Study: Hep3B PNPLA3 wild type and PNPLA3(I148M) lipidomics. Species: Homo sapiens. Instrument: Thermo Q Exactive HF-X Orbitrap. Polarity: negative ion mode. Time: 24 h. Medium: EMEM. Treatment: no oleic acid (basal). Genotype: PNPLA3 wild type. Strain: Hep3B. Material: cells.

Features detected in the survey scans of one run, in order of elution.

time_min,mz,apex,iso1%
10.09,817.692,1.8e5,-
10.09,824.109,1.8e5,58
10.09,824.960,1.4e5,142
10.09,818.679,1.0e5,-
10.09,1137.659,9.6e4,-
10.09,1538.045,7.6e4,-
10.09,976.495,6.0e4,-
10.09,242.176,5.7e4,-
10.10,1630.104,1.2e5,122
10.10,285.207,5.0e4,-
10.12,1022.663,3.2e5,50
10.12,825.477,2.0e5,-
10.12,814.517,1.5e5,-
10.12,824.427,1.5e5,-
10.12,1848.216,1.4e5,70
10.12,761.507,1.2e5,-
10.12,300.096,7.4e4,-
10.12,725.497,6.0e4,-
10.13,841.535,1.5e5,-
10.13,1136.655,1.3e5,-
10.13,825.124,8.0e4,-
10.15,918.547,3.1e5,50
10.15,219.878,5.2e4,-
10.16,895.534,3.7e5,53
10.16,1554.073,7.1e4,-
10.16,221.154,6.3e4,-
10.17,871.534,2.3e5,69
10.17,211.097,5.7e4,-
10.19,934.437,8.6e4,-
10.21,785.518,2.3e5,-
10.21,866.450,2.1e5,53
10.21,736.131,1.7e5,-
10.22,1516.039,3.1e5,117
10.22,872.467,2.2e5,52
10.22,730.704,1.8e5,-
10.22,736.855,1.7e5,-
10.22,742.349,1.5e5,-
10.22,482.336,7.4e4,-
10.22,295.228,6.8e4,-
10.23,1500.004,2.7e5,111
